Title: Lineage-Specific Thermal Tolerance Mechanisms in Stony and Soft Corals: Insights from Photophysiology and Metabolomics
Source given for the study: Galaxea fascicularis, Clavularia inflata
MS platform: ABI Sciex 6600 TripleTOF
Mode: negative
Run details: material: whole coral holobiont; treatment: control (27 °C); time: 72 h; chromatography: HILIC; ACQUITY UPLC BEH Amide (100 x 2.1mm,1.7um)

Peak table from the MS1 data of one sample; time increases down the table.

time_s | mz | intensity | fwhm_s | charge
207 | 450.336 | 6.4e6 | 3 | 1
207 | 130.889 | 2.7e6 | 4 | -
207 | 128.892 | 2.4e6 | 4 | -
207 | 309.102 | 1.5e6 | 3 | -
207 | 155.911 | 1.1e6 | 4 | -
207 | 132.887 | 9.9e5 | 4 | -
207 | 229.181 | 8.4e5 | 2 | -
207 | 230.024 | 8.1e5 | 3 | -
208 | 256.023 | 3.9e6 | 4 | 1
208 | 436.320 | 1.3e6 | 3 | -
208 | 85.002 | 8.8e5 | 38 | -
208 | 112.004 | 7.8e5 | 6 | -
209 | 99.020 | 1.2e7 | 6 | -
209 | 306.120 | 8.9e6 | 5 | 1
209 | 231.088 | 1.4e6 | 4 | -
209 | 259.013 | 1.1e6 | 4 | -
209 | 263.114 | 7.1e5 | 4 | -
210 | 190.036 | 1.8e6 | 4 | -
210 | 912.606 | 8.7e5 | 3 | -
211 | 196.029 | 8.3e5 | 5 | -
211 | 653.376 | 1.7e6 | 3 | 1
212 | 671.329 | 1.9e6 | 3 | 1
212 | 121.052 | 7.4e5 | 142 | -
213 | 673.345 | 6.0e6 | 3 | 1
213 | 94.981 | 3.1e6 | 5 | -
213 | 245.078 | 2.1e6 | 4 | -
213 | 397.135 | 1.9e6 | 4 | -
213 | 415.146 | 1.8e6 | 4 | 1
213 | 733.366 | 1.1e6 | 3 | -
213 | 709.322 | 8.7e5 | 3 | -
213 | 79.957 | 8.0e5 | 5 | -
213 | 93.009 | 6.7e6 | 56 | -
213 | 236.991 | 2.4e6 | 52 | 1
213 | 699.360 | 1.1e6 | 3 | 1
213 | 264.036 | 1.0e6 | 3 | -
213 | 280.014 | 9.4e5 | 3 | -
213 | 78.035 | 7.1e5 | 3 | -
215 | 99.020 | 1.2e7 | 5 | 1
215 | 469.401 | 1.7e6 | 3 | -
216 | 117.021 | 2.0e6 | 108 | -
216 | 467.386 | 1.1e6 | 3 | -
217 | 455.386 | 5.9e6 | 3 | 1
217 | 564.367 | 1.2e7 | 3 | 1
217 | 325.108 | 6.1e6 | 5 | 1
217 | 82.030 | 4.0e6 | 9 | 1
217 | 449.304 | 2.3e6 | 3 | 1
217 | 130.889 | 1.5e6 | 10 | -
217 | 128.892 | 1.5e6 | 6 | -
217 | 465.370 | 1.4e6 | 3 | -
217 | 260.078 | 9.5e5 | 34 | -
218 | 333.073 | 3.1e6 | 11 | 1
218 | 599.359 | 9.8e5 | 3 | -
218 | 423.288 | 7.9e5 | 3 | -
218 | 151.026 | 7.9e5 | 34 | -
218 | 583.382 | 7.0e5 | 3 | -
218 | 255.084 | 6.9e5 | 3 | -
219 | 241.119 | 3.7e6 | 3 | -
219 | 155.911 | 1.0e6 | 8 | -
219 | 231.084 | 6.9e5 | 2 | -
219 | 91.030 | 1.0e7 | 15 | -
219 | 82.041 | 5.0e6 | 9 | -
219 | 550.352 | 3.1e6 | 3 | 1
219 | 182.930 | 1.4e6 | 6 | -
219 | 157.908 | 1.0e6 | 6 | -
219 | 209.949 | 9.5e5 | 5 | -
220 | 110.036 | 6.6e6 | 225 | -
220 | 439.354 | 2.8e6 | 3 | 1
221 | 536.336 | 1.7e6 | 3 | -
221 | 96.057 | 1.0e6 | 183 | -
222 | 191.056 | 1.3e6 | 4 | -
223 | 82.030 | 3.7e6 | 7 | 1
223 | 250.120 | 1.4e6 | 5 | -
223 | 571.328 | 9.3e5 | 3 | -
223 | 267.074 | 4.4e6 | 14 | 1
223 | 240.135 | 1.1e6 | 3 | -
223 | 73.041 | 9.1e5 | 184 | -
225 | 162.839 | 1.9e6 | 5 | -
225 | 229.131 | 1.1e6 | 3 | -
225 | 399.323 | 1.1e7 | 3 | 1
225 | 196.029 | 1.3e6 | 4 | -
225 | 107.044 | 7.2e5 | 108 | -
226 | 112.015 | 3.9e6 | 10 | -
227 | 231.062 | 7.5e5 | 5 | -
227 | 82.030 | 3.5e6 | 5 | -
227 | 114.056 | 9.5e5 | 3 | -
227 | 439.304 | 7.4e5 | 4 | -
229 | 99.020 | 1.1e7 | 3 | -
229 | 187.010 | 3.0e6 | 51 | -
229 | 202.987 | 2.4e6 | 50 | -
229 | 344.999 | 8.0e5 | 32 | -
231 | 216.998 | 8.6e5 | 6 | -
231 | 481.294 | 6.9e5 | 6 | -
231 | 106.041 | 9.2e6 | 7 | -
231 | 82.030 | 3.9e6 | 19 | -
231 | 267.047 | 1.0e6 | 7 | -
232 | 82.041 | 4.9e6 | 15 | 1
233 | 152.039 | 3.4e6 | 4 | -
233 | 472.234 | 7.4e5 | 4 | -
233 | 99.020 | 1.1e7 | 4 | -
233 | 87.009 | 3.7e6 | 17 | -
233 | 90.010 | 3.6e6 | 20 | -
233 | 226.030 | 3.5e6 | 4 | -
233 | 225.036 | 8.9e5 | 4 | -
233 | 80.917 | 8.1e5 | 23 | -
235 | 486.250 | 3.0e6 | 3 | 1
235 | 181.062 | 1.5e6 | 9 | -
235 | 308.089 | 8.5e5 | 7 | -
235 | 528.260 | 6.8e5 | 3 | -
235 | 423.288 | 1.9e6 | 6 | 1
236 | 510.320 | 5.1e6 | 5 | 1
236 | 160.041 | 8.9e5 | 26 | -
236 | 92.928 | 8.4e5 | 5 | -
237 | 194.906 | 7.2e5 | 5 | -
237 | 599.321 | 1.2e6 | 3 | -
238 | 106.041 | 9.1e6 | 46 | -
239 | 99.020 | 1.1e7 | 5 | -
239 | 79.030 | 5.6e6 | 24 | -
239 | 112.015 | 4.4e6 | 10 | -
239 | 231.062 | 1.2e6 | 4 | -
239 | 201.021 | 8.3e5 | 5 | -
239 | 152.039 | 2.7e6 | 4 | -
239 | 585.341 | 8.0e5 | 3 | -
239 | 234.039 | 7.1e5 | 5 | -
240 | 256.086 | 1.4e7 | 4 | 1
240 | 91.030 | 9.4e6 | 30 | -
240 | 136.991 | 7.3e6 | 4 | 1
240 | 239.071 | 3.2e6 | 4 | -
240 | 80.965 | 3.2e6 | 4 | -
240 | 279.003 | 2.4e6 | 4 | 1
240 | 294.981 | 2.0e6 | 4 | -
240 | 232.042 | 1.6e6 | 5 | -
240 | 197.013 | 1.6e6 | 3 | -
240 | 169.062 | 1.4e6 | 9 | -
240 | 356.980 | 1.3e6 | 3 | -
240 | 353.139 | 1.0e6 | 3 | -
240 | 259.061 | 9.8e5 | 4 | -
240 | 436.992 | 9.7e5 | 5 | -
240 | 79.957 | 7.6e5 | 5 | -
240 | 372.958 | 7.4e5 | 3 | -
240 | 421.015 | 6.8e5 | 5 | -
241 | 191.020 | 1.1e6 | 11 | -
241 | 112.015 | 3.9e6 | 6 | -
242 | 156.067 | 1.8e6 | 10 | -
244 | 228.147 | 7.7e5 | 3 | -
244 | 99.020 | 1.1e7 | 7 | -
245 | 166.995 | 1.1e6 | 91 | -
245 | 386.086 | 7.5e5 | 4 | -
245 | 413.105 | 7.3e5 | 3 | -
246 | 236.068 | 3.1e6 | 5 | 1
247 | 90.010 | 3.4e6 | 7 | -
248 | 183.016 | 1.2e6 | 5 | -
249 | 116.929 | 3.1e6 | 6 | -
249 | 85.001 | 8.2e5 | 13 | -
250 | 99.020 | 1.1e7 | 8 | -
250 | 82.030 | 3.5e6 | 3 | -
253 | 166.015 | 1.5e7 | 3 | -
253 | 118.005 | 1.3e7 | 3 | -
253 | 142.051 | 1.3e7 | 3 | -
253 | 124.040 | 1.3e7 | 3 | -
253 | 235.072 | 1.3e7 | 3 | -
253 | 284.078 | 1.1e7 | 3 | -
253 | 209.057 | 1.1e7 | 3 | -
253 | 240.088 | 1.0e7 | 3 | -
253 | 167.035 | 9.9e6 | 3 | -
253 | 223.036 | 9.6e6 | 3 | -
253 | 165.067 | 9.1e6 | 3 | -
253 | 405.278 | 8.8e6 | 3 | -
253 | 191.046 | 8.7e6 | 3 | -
253 | 237.088 | 7.8e6 | 3 | -
253 | 290.115 | 7.3e6 | 3 | -
253 | 528.261 | 6.7e6 | 3 | -
253 | 134.895 | 6.2e6 | 3 | -
253 | 151.051 | 6.2e6 | 3 | -
253 | 134.000 | 5.8e6 | 3 | -
253 | 122.996 | 5.7e6 | 4 | -
253 | 238.036 | 5.6e6 | 3 | -
253 | 106.005 | 5.4e6 | 3 | -
253 | 177.067 | 5.3e6 | 3 | -
253 | 140.035 | 5.3e6 | 3 | -
253 | 223.073 | 5.2e6 | 3 | -
253 | 213.077 | 5.2e6 | 3 | -
253 | 242.067 | 5.1e6 | 3 | -
253 | 205.000 | 4.8e6 | 13 | -
253 | 170.046 | 4.8e6 | 3 | -
253 | 126.056 | 4.8e6 | 3 | -
253 | 80.917 | 4.7e6 | 3 | -
253 | 90.010 | 4.7e6 | 10 | -
253 | 201.802 | 4.6e6 | 3 | -
253 | 177.030 | 4.5e6 | 4 | -
253 | 160.842 | 4.5e6 | 3 | -
253 | 240.028 | 4.4e6 | 3 | -
253 | 337.104 | 4.4e6 | 3 | -
253 | 192.030 | 4.3e6 | 3 | -
253 | 78.919 | 4.3e6 | 3 | -
253 | 194.046 | 4.2e6 | 3 | -
253 | 121.004 | 4.1e6 | 3 | -
253 | 162.839 | 4.1e6 | 3 | -
253 | 176.981 | 3.9e6 | 3 | -
253 | 110.025 | 3.9e6 | 3 | -
253 | 198.041 | 3.5e6 | 3 | -
253 | 122.000 | 3.4e6 | 7 | -
253 | 82.030 | 3.4e6 | 3 | -
253 | 183.031 | 3.4e6 | 3 | -
253 | 238.072 | 3.3e6 | 3 | -
253 | 192.959 | 3.2e6 | 3 | -
253 | 152.035 | 3.2e6 | 4 | -
253 | 97.029 | 3.0e6 | 3 | -
253 | 109.004 | 2.8e6 | 161 | -
253 | 154.051 | 2.8e6 | 5 | -
253 | 123.020 | 2.8e6 | 3 | -
253 | 230.093 | 2.7e6 | 3 | -
253 | 124.004 | 2.7e6 | 3 | -
253 | 113.024 | 2.5e6 | 3 | -
253 | 193.816 | 2.5e6 | 3 | -
253 | 96.009 | 2.4e6 | 3 | -
253 | 163.051 | 2.4e6 | 3 | -
253 | 138.020 | 2.4e6 | 5 | -
253 | 233.057 | 2.4e6 | 3 | -
253 | 138.056 | 2.3e6 | 3 | -
253 | 108.009 | 2.2e6 | 3 | -
253 | 146.000 | 2.2e6 | 5 | -
253 | 122.025 | 2.1e6 | 3 | -
253 | 155.035 | 2.1e6 | 3 | -
253 | 265.148 | 2.0e6 | 3 | -
253 | 199.062 | 1.9e6 | 3 | -
253 | 165.031 | 1.7e6 | 3 | -
253 | 178.978 | 1.6e6 | 3 | -
253 | 124.999 | 1.6e6 | 4 | -
253 | 179.046 | 1.6e6 | 3 | -
253 | 221.057 | 1.6e6 | 3 | -
253 | 205.025 | 1.5e6 | 3 | -
253 | 385.125 | 1.5e6 | 3 | -
253 | 196.062 | 1.5e6 | 3 | -
253 | 234.077 | 1.5e6 | 2 | -
253 | 222.078 | 1.5e6 | 3 | -
253 | 242.025 | 1.4e6 | 4 | -
253 | 210.041 | 1.4e6 | 3 | -
253 | 219.041 | 1.4e6 | 3 | -
253 | 249.088 | 1.3e6 | 3 | -
253 | 204.078 | 1.3e6 | 3 | -
253 | 210.078 | 1.3e6 | 3 | -
253 | 283.264 | 1.3e6 | 3 | -
253 | 198.078 | 1.2e6 | 3 | -
253 | 188.021 | 1.2e6 | 3 | -
253 | 251.067 | 1.1e6 | 3 | -
253 | 136.999 | 1.1e6 | 3 | -
253 | 194.956 | 1.1e6 | 4 | -
253 | 164.836 | 1.0e6 | 3 | -
253 | 132.868 | 1.0e6 | 5 | -
253 | 148.999 | 9.2e5 | 5 | -
253 | 161.995 | 9.0e5 | 71 | -
253 | 220.062 | 8.9e5 | 3 | -
253 | 161.010 | 8.8e5 | 30 | -
253 | 206.047 | 8.4e5 | 5 | -
253 | 214.073 | 8.4e5 | 3 | -
253 | 183.042 | 8.3e5 | 51 | -
253 | 208.063 | 8.3e5 | 5 | -
253 | 155.002 | 7.9e5 | 5 | -
253 | 189.006 | 7.5e5 | 9 | -
253 | 164.010 | 7.4e5 | 5 | -
254 | 98.025 | 5.3e6 | 3 | -
254 | 116.025 | 4.6e6 | 13 | -
254 | 124.052 | 2.4e6 | 9 | -
254 | 301.027 | 1.1e6 | 46 | -
256 | 326.022 | 1.3e6 | 44 | -
256 | 379.004 | 7.1e5 | 23 | -
256 | 98.025 | 7.7e6 | 10 | 1
256 | 167.013 | 2.2e6 | 4 | -
257 | 243.992 | 7.6e5 | 25 | -
258 | 227.006 | 3.4e6 | 3 | -
258 | 256.059 | 2.2e6 | 3 | -
258 | 140.010 | 1.1e6 | 5 | -
258 | 259.013 | 9.1e5 | 3 | -
258 | 258.056 | 7.6e5 | 3 | -
258 | 87.020 | 5.7e6 | 4 | -
258 | 116.929 | 3.7e6 | 3 | -
258 | 112.015 | 3.7e6 | 11 | -
258 | 130.889 | 1.3e6 | 3 | -
258 | 128.892 | 1.2e6 | 3 | -
259 | 194.906 | 1.9e6 | 13 | -
260 | 168.015 | 1.1e6 | 34 | -
261 | 99.020 | 1.1e7 | 5 | -
261 | 87.020 | 5.2e6 | 12 | -
261 | 90.010 | 3.2e6 | 13 | -
261 | 151.015 | 2.0e6 | 9 | -
261 | 94.030 | 1.5e6 | 9 | -
261 | 124.004 | 8.5e5 | 3 | -
262 | 166.037 | 8.4e5 | 5 | -
263 | 99.020 | 1.0e7 | 3 | -
263 | 116.929 | 3.6e6 | 4 | -
263 | 164.072 | 1.4e6 | 8 | -
264 | 168.034 | 3.8e6 | 3 | -
264 | 124.052 | 2.2e6 | 10 | -
264 | 82.041 | 4.8e6 | 13 | -
264 | 82.030 | 3.5e6 | 7 | 1
265 | 152.996 | 2.4e6 | 5 | -
265 | 130.889 | 7.1e5 | 6 | -
266 | 116.929 | 5.3e6 | 5 | -
267 | 112.015 | 3.7e6 | 6 | -
268 | 218.103 | 9.8e5 | 6 | -
268 | 117.929 | 7.1e5 | 7 | -
268 | 82.041 | 5.0e6 | 5 | -
269 | 91.030 | 9.3e6 | 13 | -
269 | 89.015 | 2.7e6 | 21 | -
270 | 79.030 | 5.7e6 | 21 | 1
270 | 130.087 | 1.6e6 | 7 | -
270 | 98.025 | 4.6e6 | 6 | -
270 | 85.006 | 1.7e6 | 6 | -
270 | 184.073 | 1.1e6 | 7 | -
270 | 157.062 | 1.1e6 | 4 | -
270 | 441.018 | 1.0e6 | 31 | -
270 | 194.022 | 7.1e5 | 3 | -
271 | 175.025 | 2.5e6 | 5 | -
271 | 169.062 | 2.0e6 | 4 | -
271 | 223.028 | 1.8e6 | 4 | -
271 | 89.024 | 1.2e6 | 22 | -
271 | 221.033 | 7.8e5 | 3 | -
271 | 202.108 | 7.5e5 | 3 | -
271 | 300.049 | 7.3e5 | 3 | -
271 | 116.035 | 7.3e5 | 5 | -
271 | 143.046 | 7.1e5 | 5 | -
272 | 99.020 | 1.1e7 | 9 | -
272 | 113.036 | 2.2e6 | 190 | -
272 | 501.027 | 2.0e6 | 26 | -
272 | 111.020 | 2.0e6 | 117 | -
272 | 517.004 | 1.5e6 | 26 | -
273 | 82.041 | 5.0e6 | 3 | -
273 | 87.020 | 4.4e6 | 3 | -
273 | 181.048 | 4.3e6 | 3 | -
273 | 260.023 | 3.5e6 | 6 | 1
273 | 138.042 | 2.2e6 | 3 | -
273 | 157.036 | 1.0e6 | 27 | -
274 | 195.811 | 1.3e7 | 10 | -
274 | 224.033 | 9.7e6 | 3 | -
274 | 303.233 | 5.3e6 | 4 | -
274 | 528.261 | 4.2e6 | 3 | -
274 | 212.057 | 4.0e6 | 3 | -
274 | 112.015 | 3.9e6 | 7 | -
274 | 166.015 | 3.4e6 | 3 | -
274 | 235.073 | 2.9e6 | 3 | -
274 | 470.255 | 2.4e6 | 5 | -
274 | 160.842 | 2.4e6 | 10 | -
274 | 238.036 | 2.4e6 | 3 | -
274 | 162.839 | 2.3e6 | 10 | -
274 | 176.981 | 2.1e6 | 3 | -
274 | 284.078 | 2.0e6 | 3 | -
274 | 192.959 | 1.9e6 | 3 | -
274 | 223.036 | 1.9e6 | 3 | -
274 | 224.057 | 1.8e6 | 3 | -
274 | 240.028 | 1.7e6 | 4 | -
274 | 290.115 | 1.6e6 | 3 | -
274 | 192.030 | 1.4e6 | 3 | -
274 | 151.999 | 1.4e6 | 3 | -
274 | 308.089 | 1.3e6 | 4 | -
274 | 337.104 | 1.3e6 | 3 | -
274 | 252.052 | 1.3e6 | 4 | -
274 | 538.205 | 1.3e6 | 3 | -
274 | 240.088 | 1.3e6 | 3 | -
274 | 191.046 | 1.3e6 | 3 | -
274 | 120.009 | 1.3e6 | 8 | -
274 | 188.005 | 1.1e6 | 26 | -
274 | 390.131 | 1.1e6 | 3 | -
274 | 237.089 | 1.1e6 | 3 | -
274 | 178.978 | 9.5e5 | 5 | -
274 | 298.093 | 8.9e5 | 3 | -
274 | 552.220 | 8.8e5 | 4 | -
274 | 193.816 | 8.6e5 | 11 | -
274 | 334.971 | 8.3e5 | 3 | -
274 | 164.836 | 7.6e5 | 17 | -
274 | 202.026 | 1.1e7 | 31 | -
274 | 139.026 | 5.5e6 | 5 | -
274 | 96.020 | 1.5e6 | 10 | -
274 | 282.005 | 1.1e6 | 6 | -
274 | 144.067 | 7.3e5 | 5 | -
274 | 312.016 | 7.2e5 | 5 | -
274 | 485.049 | 7.0e5 | 25 | -
275 | 359.015 | 1.1e7 | 26 | -
275 | 343.037 | 6.7e6 | 26 | 1
275 | 290.034 | 1.6e6 | 6 | -
275 | 502.029 | 7.4e5 | 26 | -
276 | 203.023 | 1.3e7 | 32 | -
276 | 374.992 | 5.5e6 | 26 | -
276 | 82.041 | 5.2e6 | 7 | -
276 | 186.008 | 3.2e6 | 60 | -
276 | 98.025 | 3.2e6 | 3 | -
276 | 174.993 | 3.0e6 | 52 | -
276 | 341.999 | 1.5e6 | 47 | -
276 | 361.011 | 1.5e6 | 26 | -
276 | 253.060 | 4.2e6 | 3 | -
276 | 226.049 | 2.9e6 | 4 | -
276 | 220.996 | 2.0e6 | 31 | -
276 | 85.001 | 7.8e5 | 60 | -
276 | 159.015 | 7.2e5 | 29 | -
277 | 99.020 | 1.1e7 | 5 | -
277 | 141.017 | 5.4e6 | 102 | -
277 | 79.030 | 5.3e6 | 16 | -
277 | 360.017 | 2.5e6 | 29 | -
277 | 175.062 | 9.0e5 | 5 | -
277 | 203.983 | 7.5e5 | 26 | -
278 | 185.010 | 2.8e6 | 66 | -
